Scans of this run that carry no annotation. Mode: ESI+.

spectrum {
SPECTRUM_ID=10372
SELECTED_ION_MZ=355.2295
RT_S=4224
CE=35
243.1832 3
266.8928 3
313.7633 31
319.2287 3
331.8498 4
337.2893 100
}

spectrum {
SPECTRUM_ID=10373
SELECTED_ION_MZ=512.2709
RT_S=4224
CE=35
377.1490 22
388.1390 31
412.6776 30
439.9174 48
454.0209 39
471.1951 44
489.9269 24
491.6938 33
493.7303 100
494.7391 86
}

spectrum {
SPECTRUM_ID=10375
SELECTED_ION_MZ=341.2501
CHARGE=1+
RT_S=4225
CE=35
307.3199 4
324.3975 13
325.2885 100
}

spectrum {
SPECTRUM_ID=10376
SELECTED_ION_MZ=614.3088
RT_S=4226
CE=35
345.4164 21
509.1705 24
515.7388 22
527.4308 37
553.2164 26
561.0920 37
568.4904 35
581.6105 36
596.1486 98
597.0750 100
}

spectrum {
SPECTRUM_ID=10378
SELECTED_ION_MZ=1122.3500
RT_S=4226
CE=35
666.1696 16
778.2026 35
779.0713 9
878.1952 56
878.9631 10
890.0358 19
891.2467 23
899.2426 7
990.1323 100
991.1429 27
}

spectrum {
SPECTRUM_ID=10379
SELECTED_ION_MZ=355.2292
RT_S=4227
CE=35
243.1689 3
267.0349 3
297.1729 3
313.7024 31
319.3383 5
326.3643 12
327.3556 6
336.3923 15
337.2457 100
346.2207 2
}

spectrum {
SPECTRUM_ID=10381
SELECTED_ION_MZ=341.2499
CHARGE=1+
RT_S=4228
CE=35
307.2888 5
324.3880 11
325.3766 100
}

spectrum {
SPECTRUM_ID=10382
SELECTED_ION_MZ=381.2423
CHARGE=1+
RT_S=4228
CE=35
195.1516 4
207.0718 2
321.3627 3
323.2992 4
335.1312 4
340.1584 5
362.7441 17
363.3770 100
364.4119 4
372.0409 4
}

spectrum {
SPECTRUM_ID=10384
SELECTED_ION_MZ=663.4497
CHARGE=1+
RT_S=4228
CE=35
495.4363 14
503.3408 3
544.8082 3
551.4260 59
564.3062 2
597.0558 9
607.4014 100
640.2199 3
645.4206 17
646.3989 6
}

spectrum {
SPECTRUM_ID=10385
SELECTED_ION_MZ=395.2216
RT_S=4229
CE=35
335.2352 3
349.2328 5
373.4377 2
377.3147 100
}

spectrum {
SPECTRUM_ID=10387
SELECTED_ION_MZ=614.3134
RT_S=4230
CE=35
341.1154 15
474.8280 38
484.5229 17
527.4242 16
530.9750 15
533.4974 15
553.8272 14
577.7098 16
579.2334 27
595.7781 100
}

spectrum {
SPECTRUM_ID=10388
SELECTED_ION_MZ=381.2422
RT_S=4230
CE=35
305.3354 2
321.2117 3
322.2269 3
323.3667 4
335.1034 4
337.2268 4
339.8039 4
362.7332 18
363.4218 100
372.4352 3
}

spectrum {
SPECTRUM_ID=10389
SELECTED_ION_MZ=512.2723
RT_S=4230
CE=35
249.0302 32
452.1201 29
465.8211 73
467.3210 52
468.5011 35
469.2990 26
471.1139 36
493.6978 97
494.3997 100
510.0547 35
}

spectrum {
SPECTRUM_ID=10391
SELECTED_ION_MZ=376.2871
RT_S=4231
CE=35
187.1272 8
319.9686 22
325.0451 8
334.3858 10
335.0374 100
341.2857 35
352.9790 23
358.1864 60
359.2971 37
367.0778 33
}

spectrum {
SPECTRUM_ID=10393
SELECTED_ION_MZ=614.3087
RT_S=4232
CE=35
558.6881 21
567.9518 60
570.4764 33
572.8455 21
574.0328 32
583.3776 21
595.5770 33
596.3205 100
604.8051 67
605.8931 27
}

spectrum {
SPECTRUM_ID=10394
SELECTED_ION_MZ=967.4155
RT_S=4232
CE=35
397.0640 46
649.0272 60
711.3035 68
796.8549 58
921.3592 74
923.3027 46
931.2308 49
944.6475 63
949.3010 100
957.8737 75
}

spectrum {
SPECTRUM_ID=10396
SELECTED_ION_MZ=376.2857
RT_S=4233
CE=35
222.1620 9
293.0815 9
314.2724 21
334.7672 95
340.3463 18
341.4127 29
352.7966 11
358.2933 100
359.2894 51
366.6599 24
}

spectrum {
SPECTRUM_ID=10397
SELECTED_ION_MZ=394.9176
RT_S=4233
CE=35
337.1411 4
349.1358 3
353.2617 3
376.4077 12
377.3576 100
}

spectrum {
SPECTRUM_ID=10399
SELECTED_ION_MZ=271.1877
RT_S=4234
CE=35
121.1187 3
123.0770 7
143.1136 6
170.8693 4
197.1219 5
229.8900 4
235.2132 5
241.8734 4
243.1626 4
253.2527 100
}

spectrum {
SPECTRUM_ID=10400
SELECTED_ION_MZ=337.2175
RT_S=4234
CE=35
145.0743 6
239.2705 6
241.1940 5
243.2774 9
279.1429 13
291.2560 5
296.0255 7
301.0587 5
309.3037 9
319.2388 100
}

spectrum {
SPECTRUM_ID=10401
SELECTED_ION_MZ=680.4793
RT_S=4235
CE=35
425.3376 26
544.7128 30
578.5984 34
606.0034 51
644.1491 41
657.7160 33
662.2747 100
663.2804 29
665.9747 40
671.3275 24
}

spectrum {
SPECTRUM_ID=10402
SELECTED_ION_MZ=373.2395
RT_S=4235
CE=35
279.2164 8
281.1376 6
327.1702 12
331.7216 13
337.2413 16
355.2510 100
357.1681 11
361.0390 6
363.1850 6
364.2433 7
}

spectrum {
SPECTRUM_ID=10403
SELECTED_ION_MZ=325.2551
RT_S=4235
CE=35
123.1214 3
169.1415 2
211.0046 2
247.2506 8
267.2428 2
268.1386 34
269.1700 100
279.1421 3
289.1027 2
307.2804 26
}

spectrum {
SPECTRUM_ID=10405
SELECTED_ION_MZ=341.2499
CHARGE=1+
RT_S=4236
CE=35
121.1188 3
135.1144 3
149.1023 3
163.1235 2
245.2115 2
305.1895 3
323.2370 100
}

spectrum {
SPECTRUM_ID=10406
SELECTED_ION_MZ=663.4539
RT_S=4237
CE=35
439.2481 3
470.0707 2
495.3684 8
551.3830 63
600.8784 4
607.4150 100
617.2410 4
635.5843 3
644.9828 12
645.8661 6
}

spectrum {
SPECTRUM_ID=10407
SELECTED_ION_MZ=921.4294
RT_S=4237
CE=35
655.6830 21
659.4677 16
738.6911 43
790.1707 78
824.0843 27
858.1942 32
861.9813 19
876.1688 21
888.9415 28
903.3484 100
}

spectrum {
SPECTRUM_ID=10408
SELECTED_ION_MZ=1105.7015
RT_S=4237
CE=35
847.1233 63
1002.9001 88
1022.8657 31
1041.1366 100
}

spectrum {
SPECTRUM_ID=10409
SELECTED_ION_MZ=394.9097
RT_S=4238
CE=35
335.2500 2
337.3676 3
376.3970 14
377.3660 100
}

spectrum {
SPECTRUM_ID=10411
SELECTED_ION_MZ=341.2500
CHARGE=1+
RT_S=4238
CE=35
121.0606 3
134.9720 2
147.0947 2
175.1112 2
217.0994 2
247.3047 6
305.2809 3
323.2491 100
}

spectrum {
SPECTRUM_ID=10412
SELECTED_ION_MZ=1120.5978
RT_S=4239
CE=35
990.2377 63
1074.6846 24
1076.5499 16
1083.7146 82
1084.5354 100
1090.6057 34
1093.3882 41
1102.7950 26
}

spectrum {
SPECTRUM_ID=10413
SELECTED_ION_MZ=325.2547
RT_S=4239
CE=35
169.0444 3
183.0809 2
213.0822 2
247.2752 7
267.1353 4
268.1746 27
269.1864 100
289.1885 2
307.2223 25
}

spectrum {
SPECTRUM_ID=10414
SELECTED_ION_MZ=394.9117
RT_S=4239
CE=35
337.3020 3
347.9094 2
376.2214 15
377.3118 100
}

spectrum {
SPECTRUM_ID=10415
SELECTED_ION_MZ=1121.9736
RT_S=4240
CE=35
533.7863 4
646.0647 4
667.1345 5
778.2739 15
877.9595 12
878.6674 10
890.1934 28
891.1157 6
914.0453 5
990.1846 100
}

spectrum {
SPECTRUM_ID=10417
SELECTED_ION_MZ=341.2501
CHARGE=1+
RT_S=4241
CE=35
121.0844 4
135.0880 4
147.0285 2
149.0788 2
245.2389 2
247.2899 5
299.2650 2
305.2695 3
323.2639 100
}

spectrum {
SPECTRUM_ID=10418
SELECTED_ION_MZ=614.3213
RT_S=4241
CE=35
375.0491 18
383.1537 26
394.3873 20
395.4444 24
425.8657 19
525.5052 19
548.9603 20
567.6188 44
595.0043 28
595.9150 100
}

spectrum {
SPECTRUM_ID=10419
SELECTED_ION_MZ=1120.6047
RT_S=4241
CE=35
767.1708 28
818.1731 30
878.3464 100
990.2988 71
1014.1112 92
1076.8292 31
1083.0858 75
1088.8627 61
1102.1494 29
}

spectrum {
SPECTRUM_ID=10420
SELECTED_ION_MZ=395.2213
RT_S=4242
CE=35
301.0046 3
321.0621 2
337.2101 3
377.2137 100
378.3931 3
}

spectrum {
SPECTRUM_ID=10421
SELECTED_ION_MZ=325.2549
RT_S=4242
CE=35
150.9069 2
156.9457 2
171.0986 3
213.1161 2
247.2232 6
268.1668 26
269.1859 100
307.3044 21
}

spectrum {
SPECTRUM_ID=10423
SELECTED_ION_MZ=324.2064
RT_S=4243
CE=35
212.1398 3
268.1731 100
}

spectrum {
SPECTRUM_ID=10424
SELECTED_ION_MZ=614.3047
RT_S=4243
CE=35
291.1787 38
325.3474 32
509.7792 33
540.4164 34
567.7370 49
568.5721 49
572.9619 51
590.7474 40
595.3846 100
596.3758 93
}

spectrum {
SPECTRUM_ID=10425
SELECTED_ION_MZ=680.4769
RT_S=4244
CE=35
424.1383 33
544.0035 26
592.3718 19
606.1054 35
619.3830 20
634.3240 21
657.3890 30
661.8402 100
662.6767 34
672.3464 23
}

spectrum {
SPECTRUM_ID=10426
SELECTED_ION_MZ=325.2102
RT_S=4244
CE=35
169.1169 2
212.2462 4
213.1135 4
247.1725 5
268.1535 100
269.1333 95
307.2311 21
}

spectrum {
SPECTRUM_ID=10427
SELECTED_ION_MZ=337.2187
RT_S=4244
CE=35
147.1364 4
167.0205 4
186.9653 4
195.1224 4
225.0731 5
227.0195 4
279.2274 13
281.0984 4
295.2299 7
319.1769 100
}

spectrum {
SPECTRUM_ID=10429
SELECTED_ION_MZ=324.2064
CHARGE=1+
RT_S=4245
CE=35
212.1171 4
268.1680 100
}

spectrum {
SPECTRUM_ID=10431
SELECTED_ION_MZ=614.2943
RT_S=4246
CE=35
334.2394 36
404.9979 60
475.5585 32
525.3630 72
567.7714 51
581.1600 32
595.5331 100
596.4453 96
604.7822 46
605.8491 34
}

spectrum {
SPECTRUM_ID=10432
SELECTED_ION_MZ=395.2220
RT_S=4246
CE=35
265.1369 2
319.1519 3
337.3093 3
353.9106 4
374.2942 2
376.4114 7
377.3256 100
378.3983 3
386.0218 2
}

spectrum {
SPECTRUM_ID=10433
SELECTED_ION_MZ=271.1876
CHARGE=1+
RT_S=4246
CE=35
109.0937 5
143.1092 5
147.0184 6
157.0116 8
171.0799 6
183.0448 6
193.0960 6
224.9355 5
253.1162 100
254.0367 6
}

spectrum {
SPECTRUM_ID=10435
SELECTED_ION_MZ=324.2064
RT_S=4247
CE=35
212.0970 4
268.1590 100
}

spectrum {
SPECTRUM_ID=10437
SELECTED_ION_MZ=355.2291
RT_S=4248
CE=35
243.2550 2
267.1013 3
295.2452 2
297.1289 2
313.7894 28
319.2224 2
331.3717 4
337.2620 100
}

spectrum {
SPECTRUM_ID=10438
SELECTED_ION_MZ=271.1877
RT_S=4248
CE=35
96.8933 7
109.0767 7
128.9671 7
142.8914 7
157.1275 11
169.0023 8
171.0267 9
229.2217 8
242.9799 8
253.1351 100
}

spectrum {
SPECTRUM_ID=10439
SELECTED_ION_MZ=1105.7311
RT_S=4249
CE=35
475.5511 21
692.6225 3
938.0369 17
1066.1093 7
1069.0323 6
1070.3938 26
1087.6599 100
}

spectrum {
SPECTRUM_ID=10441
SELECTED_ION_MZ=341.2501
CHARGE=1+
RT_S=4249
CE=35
307.3090 5
325.2993 100
}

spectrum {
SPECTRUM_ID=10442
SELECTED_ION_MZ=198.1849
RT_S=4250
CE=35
69.0089 48
80.9832 48
83.0743 100
93.0220 44
94.9583 43
97.0079 92
107.0365 69
111.1358 37
121.0997 64
128.1474 38
}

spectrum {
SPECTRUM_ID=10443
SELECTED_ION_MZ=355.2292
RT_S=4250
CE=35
224.9084 4
243.1283 2
267.0692 3
281.1069 3
313.7808 34
319.1530 4
327.3751 2
331.3395 3
332.0303 3
337.3521 100
}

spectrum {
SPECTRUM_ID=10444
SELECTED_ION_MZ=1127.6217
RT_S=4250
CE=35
945.7526 63
1085.1062 100
1090.2240 32
1109.8451 67
}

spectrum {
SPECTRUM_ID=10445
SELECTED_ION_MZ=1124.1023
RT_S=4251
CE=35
841.6323 33
879.1202 60
901.4890 28
990.7493 13
992.2642 28
1053.4316 29
1103.4238 68
1106.1589 100
}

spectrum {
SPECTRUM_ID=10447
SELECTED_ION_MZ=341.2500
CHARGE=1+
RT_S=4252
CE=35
134.9323 2
173.1366 2
243.3032 2
255.1759 2
297.0864 2
301.9534 5
307.2168 13
311.3429 2
314.3685 7
324.7969 100
}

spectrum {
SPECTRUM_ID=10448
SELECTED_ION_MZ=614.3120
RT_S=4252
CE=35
475.3090 49
481.3215 47
518.2365 39
529.2604 44
553.3116 33
568.1395 67
577.8923 40
584.7809 30
595.9173 100
602.4549 50
}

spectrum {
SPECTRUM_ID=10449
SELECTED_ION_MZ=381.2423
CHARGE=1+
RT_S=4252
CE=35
275.3042 2
293.2750 3
295.1932 2
312.7179 2
323.0927 4
339.8956 5
363.3362 100
364.3866 2
372.2592 3
}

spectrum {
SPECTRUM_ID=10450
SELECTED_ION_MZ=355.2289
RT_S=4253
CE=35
225.0829 3
243.2347 4
267.0265 2
313.3154 5
314.0008 30
319.3348 3
331.8307 4
337.3350 100
}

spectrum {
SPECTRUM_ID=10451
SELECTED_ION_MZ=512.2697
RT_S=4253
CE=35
390.8328 18
442.3759 18
453.8580 27
460.2686 29
465.9797 50
471.0292 40
476.6559 23
481.4355 20
493.5128 54
494.3856 100
}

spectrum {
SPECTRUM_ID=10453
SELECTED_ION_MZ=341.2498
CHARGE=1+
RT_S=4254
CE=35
307.3069 4
314.3331 3
325.3068 100
}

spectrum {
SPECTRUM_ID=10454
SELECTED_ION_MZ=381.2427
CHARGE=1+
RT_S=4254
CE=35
209.1685 2
316.2872 2
321.3971 4
323.2897 3
335.0054 4
345.1849 3
352.8199 3
357.6516 3
362.4190 8
363.2653 100
}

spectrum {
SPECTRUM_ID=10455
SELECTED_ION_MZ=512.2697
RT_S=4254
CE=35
237.0935 34
431.4565 27
449.3848 33
452.4739 29
453.4590 26
470.9340 35
477.2396 31
478.9103 28
494.0532 100
495.0132 54
}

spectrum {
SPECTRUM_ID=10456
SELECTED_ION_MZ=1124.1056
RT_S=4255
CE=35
779.0369 31
880.2030 10
891.6973 15
906.4454 35
925.5416 35
927.9396 20
992.3867 100
1006.5349 29
}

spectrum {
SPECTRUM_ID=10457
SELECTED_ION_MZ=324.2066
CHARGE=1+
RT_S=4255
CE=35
94.9779 2
171.0631 2
212.1353 3
247.2604 7
268.1394 100
269.1589 100
283.9540 2
307.2368 23
308.2659 2
}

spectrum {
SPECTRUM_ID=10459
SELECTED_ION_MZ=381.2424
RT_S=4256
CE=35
225.0631 2
285.1672 3
307.3292 3
339.9426 5
352.1008 2
359.0052 3
363.2328 100
372.4557 3
}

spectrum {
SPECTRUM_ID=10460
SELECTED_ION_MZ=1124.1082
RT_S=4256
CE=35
779.1418 67
823.1071 54
891.1359 38
892.3693 46
990.3206 43
992.4302 71
993.7765 42
1079.5525 100
1083.4995 49
1106.4287 37
}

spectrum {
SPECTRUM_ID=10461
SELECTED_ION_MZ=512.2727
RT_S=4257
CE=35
167.0654 46
418.8055 46
441.2253 57
451.0776 40
453.0512 54
466.2253 33
467.4604 34
476.3331 40
494.4211 100
504.2586 37
}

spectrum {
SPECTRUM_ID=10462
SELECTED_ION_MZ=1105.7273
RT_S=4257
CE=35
735.4751 15
969.4430 17
1032.5884 49
1062.5575 30
1069.6312 76
1087.4648 27
1101.6902 100
}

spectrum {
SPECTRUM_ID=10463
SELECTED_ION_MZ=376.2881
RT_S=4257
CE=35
317.2745 8
328.2178 7
330.2269 10
332.2317 17
335.2982 16
340.2704 7
341.2733 46
358.0767 65
359.2401 100
366.4082 11
}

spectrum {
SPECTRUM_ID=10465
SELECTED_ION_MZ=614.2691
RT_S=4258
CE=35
354.3760 64
476.1445 65
553.7678 72
567.5499 100
578.3412 60
588.0064 72
595.6321 62
596.5594 88
597.3728 68
604.8978 62
}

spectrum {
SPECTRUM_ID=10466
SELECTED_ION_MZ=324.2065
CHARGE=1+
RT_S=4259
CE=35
211.9619 3
213.1323 4
247.2513 6
268.1719 85
269.1651 100
306.7336 2
307.3425 18
}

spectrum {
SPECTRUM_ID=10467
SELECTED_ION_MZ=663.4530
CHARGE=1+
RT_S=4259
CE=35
495.3702 3
530.5126 2
551.3020 55
589.9286 2
607.3732 100
617.0950 2
645.2044 6
}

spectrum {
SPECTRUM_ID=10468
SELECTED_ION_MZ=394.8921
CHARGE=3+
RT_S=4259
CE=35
293.2358 3
301.1828 3
336.1944 3
337.2219 4
348.2509 3
349.3041 3
367.1054 3
376.7666 43
377.4564 100
}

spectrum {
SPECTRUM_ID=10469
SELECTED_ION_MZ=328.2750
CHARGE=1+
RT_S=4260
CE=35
185.0712 3
214.2140 5
228.2141 6
250.3051 6
264.0532 3
282.2656 6
292.2695 3
309.2899 9
310.2759 100
311.2465 4
}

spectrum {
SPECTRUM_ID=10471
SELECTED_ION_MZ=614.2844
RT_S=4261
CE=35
177.1176 25
196.8668 16
377.3582 16
428.8494 18
550.1012 21
568.2630 49
569.7115 23
595.3558 100
596.4326 59
600.2108 30
}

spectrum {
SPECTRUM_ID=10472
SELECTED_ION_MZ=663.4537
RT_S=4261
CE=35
495.4197 9
551.4163 47
607.3297 100
617.2678 7
620.5685 3
645.0563 13
645.8564 3
}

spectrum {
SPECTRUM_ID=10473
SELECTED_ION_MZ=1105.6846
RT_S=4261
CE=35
749.2111 39
959.0996 54
991.4960 12
1005.6293 17
1008.1587 72
1060.5948 11
1062.2749 19
1074.9618 100
1085.1370 31
}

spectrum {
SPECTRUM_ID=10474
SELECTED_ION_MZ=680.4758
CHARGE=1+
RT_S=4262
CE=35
431.2755 84
607.0925 71
609.4595 78
616.2979 89
625.1543 66
634.5995 64
638.6729 100
655.4611 84
657.3375 67
662.3560 61
}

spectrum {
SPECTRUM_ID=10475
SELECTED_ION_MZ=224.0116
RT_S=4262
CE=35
151.9449 3
153.0932 4
164.9907 5
182.9853 100
200.8653 5
205.1413 7
207.0527 26
208.1264 24
209.0646 4
}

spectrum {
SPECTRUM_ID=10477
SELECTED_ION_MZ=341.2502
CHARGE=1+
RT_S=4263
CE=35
108.9179 3
121.0994 3
135.0109 4
147.0945 2
149.1237 3
231.1874 2
299.3405 2
305.3579 3
323.2438 100
}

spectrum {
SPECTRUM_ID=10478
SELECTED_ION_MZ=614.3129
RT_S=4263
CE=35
504.3499 43
509.4703 21
568.1483 70
578.2869 38
588.6618 35
595.5836 100
596.4572 77
597.2563 42
603.6312 43
604.4602 27
}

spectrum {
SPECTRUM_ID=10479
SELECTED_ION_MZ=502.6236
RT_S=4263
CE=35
297.0009 11
367.2253 11
406.3877 12
439.3323 14
456.0906 13
456.9118 11
457.5243 11
466.4907 16
484.3305 100
485.1011 21
}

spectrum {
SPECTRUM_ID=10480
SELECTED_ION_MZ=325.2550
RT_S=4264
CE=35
108.9862 2
169.0888 2
213.1299 2
247.2526 7
268.1514 33
269.1520 100
307.2200 23
}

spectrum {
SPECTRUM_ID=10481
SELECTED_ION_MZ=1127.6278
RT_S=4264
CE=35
453.4639 32
712.5983 33
977.2706 54
1065.9984 32
1099.7925 48
1101.6482 19
1109.2533 100
}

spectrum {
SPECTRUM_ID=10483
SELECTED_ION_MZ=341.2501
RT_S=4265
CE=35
109.0692 2
121.0332 2
135.0899 4
147.0237 3
149.0266 2
161.0483 3
247.2449 5
299.3190 4
305.2856 4
323.2317 100
}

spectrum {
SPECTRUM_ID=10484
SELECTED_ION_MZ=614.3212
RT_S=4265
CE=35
455.8987 23
470.3170 16
511.0731 18
528.6946 25
532.9389 17
539.8524 17
567.4532 20
568.1828 26
595.3936 31
596.2536 100
}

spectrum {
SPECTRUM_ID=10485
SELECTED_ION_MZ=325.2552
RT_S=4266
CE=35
169.1060 3
212.0715 3
213.1105 3
247.2822 6
268.1582 32
269.2391 100
279.1266 2
289.3185 3
307.3703 21
}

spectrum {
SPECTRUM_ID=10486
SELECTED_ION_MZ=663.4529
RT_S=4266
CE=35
495.4763 6
551.2548 39
607.3735 100
614.8229 2
618.0193 3
645.1297 8
}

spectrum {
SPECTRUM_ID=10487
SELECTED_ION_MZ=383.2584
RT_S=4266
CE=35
253.2344 4
267.1520 3
297.1748 3
309.2672 6
327.3623 10
341.8238 12
347.1799 4
349.3509 3
362.6615 4
365.3669 100
}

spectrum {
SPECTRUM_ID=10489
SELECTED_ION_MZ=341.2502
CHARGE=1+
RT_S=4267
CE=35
121.0278 4
135.1198 4
149.1743 2
161.1189 2
245.2838 2
247.2854 5
305.3165 4
323.2770 100
}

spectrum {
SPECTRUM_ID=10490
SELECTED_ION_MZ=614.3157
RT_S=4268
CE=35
391.3170 36
424.9574 34
553.3484 66
561.3602 49
567.2385 47
568.1201 87
584.5280 30
595.2891 98
596.3348 100
597.4965 40
}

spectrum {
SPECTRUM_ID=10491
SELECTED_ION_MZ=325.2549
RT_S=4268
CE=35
109.0851 3
137.0447 2
169.1250 2
212.1674 2
213.1157 2
267.0455 2
268.1595 25
269.2565 100
289.2969 2
307.2031 24
}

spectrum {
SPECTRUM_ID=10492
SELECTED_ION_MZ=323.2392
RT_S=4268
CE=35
135.1530 14
169.0762 18
171.1271 14
245.1612 25
247.2934 19
265.2519 33
268.1310 37
281.8702 14
305.2935 100
308.2481 30
}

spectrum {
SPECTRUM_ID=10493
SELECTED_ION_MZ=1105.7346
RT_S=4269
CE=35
984.5771 77
1006.2007 73
1064.8608 100
1087.6218 56
}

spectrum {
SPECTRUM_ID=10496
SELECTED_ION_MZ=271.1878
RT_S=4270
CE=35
77.0554 5
142.9477 6
146.9601 7
157.0225 7
170.9933 5
193.1582 5
197.1800 5
224.9960 8
229.9273 6
253.1582 100
}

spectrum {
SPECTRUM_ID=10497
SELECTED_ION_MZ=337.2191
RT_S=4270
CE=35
213.1693 6
221.2719 5
241.2689 4
265.1273 6
279.1389 9
293.1491 6
295.1700 5
301.1815 6
318.7133 15
319.3540 100
}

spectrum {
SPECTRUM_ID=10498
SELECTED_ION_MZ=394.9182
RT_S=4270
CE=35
307.2369 2
337.3628 5
348.3572 2
349.2184 2
377.1723 100
377.8633 2
}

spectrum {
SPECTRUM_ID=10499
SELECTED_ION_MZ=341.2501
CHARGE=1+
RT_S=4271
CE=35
109.0856 5
121.0967 5
135.1300 5
161.1221 3
300.8386 8
306.3100 5
314.3220 10
323.2539 59
324.2946 100
325.2192 3
}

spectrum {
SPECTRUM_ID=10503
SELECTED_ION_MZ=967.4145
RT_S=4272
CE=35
342.2281 22
640.9105 17
681.7598 6
778.4420 14
921.3317 94
938.2292 25
948.6733 100
}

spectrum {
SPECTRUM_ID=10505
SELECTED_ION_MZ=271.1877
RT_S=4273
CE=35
110.9831 5
143.0145 5
146.9559 5
157.2019 8
171.1234 5
196.9725 6
215.1135 5
225.0216 7
230.2674 5
253.1897 100
}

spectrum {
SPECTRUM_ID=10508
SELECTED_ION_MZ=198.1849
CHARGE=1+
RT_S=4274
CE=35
69.0433 63
81.0160 52
83.0590 98
93.0636 42
94.9847 58
96.9881 100
106.9453 63
111.0124 37
114.0620 42
121.0131 60
}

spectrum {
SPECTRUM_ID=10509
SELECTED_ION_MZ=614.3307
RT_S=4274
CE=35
496.5100 22
539.1747 22
553.2337 43
567.7997 34
568.6816 100
569.7619 43
573.9721 31
576.1613 32
595.0667 56
596.3616 77
}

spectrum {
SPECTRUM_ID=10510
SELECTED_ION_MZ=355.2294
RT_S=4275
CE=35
215.0475 2
261.2094 3
267.1260 4
281.1661 3
313.2458 5
313.9492 28
319.1467 8
327.2922 3
331.2334 4
337.3133 100
}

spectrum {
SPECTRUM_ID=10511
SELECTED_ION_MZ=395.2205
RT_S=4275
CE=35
293.1373 2
335.3888 5
337.1559 3
349.1149 3
353.9968 3
377.3187 100
378.2014 4
}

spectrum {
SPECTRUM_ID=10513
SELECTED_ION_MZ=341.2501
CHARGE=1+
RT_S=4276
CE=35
307.3329 3
325.2765 100
}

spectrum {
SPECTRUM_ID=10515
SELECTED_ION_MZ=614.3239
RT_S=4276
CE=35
383.2406 69
488.3837 43
551.3569 57
567.6677 73
590.9332 75
594.9932 62
595.7336 97
596.4572 100
604.4339 58
605.1970 39
}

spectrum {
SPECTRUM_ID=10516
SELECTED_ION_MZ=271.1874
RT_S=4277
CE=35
76.9983 6
128.9936 10
142.9687 9
147.0912 6
157.0074 7
193.1734 8
197.2417 6
225.0728 10
230.0258 9
253.2265 100
}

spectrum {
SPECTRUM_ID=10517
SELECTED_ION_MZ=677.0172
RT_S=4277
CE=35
520.1668 17
568.0107 31
612.9193 28
627.2322 16
630.9896 43
638.0421 19
653.7496 42
656.4055 17
658.3937 100
659.3585 35
}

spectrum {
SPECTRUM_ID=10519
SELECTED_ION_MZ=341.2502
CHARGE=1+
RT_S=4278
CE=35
247.2975 2
307.2336 2
325.2849 100
}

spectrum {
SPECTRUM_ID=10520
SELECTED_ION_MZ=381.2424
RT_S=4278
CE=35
307.3223 2
322.3790 2
323.3065 3
335.1453 2
338.1548 2
339.8511 5
343.3339 2
345.3921 2
363.3686 100
}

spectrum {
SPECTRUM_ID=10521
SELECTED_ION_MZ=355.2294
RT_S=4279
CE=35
267.1339 4
313.8156 24
319.2734 4
327.3416 3
337.1241 100
}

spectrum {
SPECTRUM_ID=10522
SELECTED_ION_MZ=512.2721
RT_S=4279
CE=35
295.2690 17
324.2918 24
385.2899 28
394.3245 23
409.3143 17
478.2560 29
488.0604 15
493.5519 56
494.4784 100
500.2060 19
}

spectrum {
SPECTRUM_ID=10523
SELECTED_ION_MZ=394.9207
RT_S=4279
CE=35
279.2318 2
337.3107 3
376.3367 8
377.2924 100
380.7465 3
}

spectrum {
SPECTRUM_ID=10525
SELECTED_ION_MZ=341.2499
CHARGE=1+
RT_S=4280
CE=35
282.3080 3
307.2220 2
325.2916 100
}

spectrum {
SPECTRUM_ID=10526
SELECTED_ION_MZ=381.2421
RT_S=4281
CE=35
267.1095 5
321.1335 11
323.1635 13
334.6724 8
337.0329 8
340.0644 19
351.7510 4
353.4212 6
361.2274 7
362.8708 100
}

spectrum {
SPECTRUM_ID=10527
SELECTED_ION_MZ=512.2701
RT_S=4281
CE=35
190.8934 44
264.2210 33
419.6627 44
426.1969 34
449.1580 36
452.6558 32
465.9959 43
493.5222 89
494.3976 100
495.2057 77
}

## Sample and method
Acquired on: LTQ-FT (Thermo Fisher Scientific)
This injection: blank or medium control
Dataset: LC-MS analysis of parsley
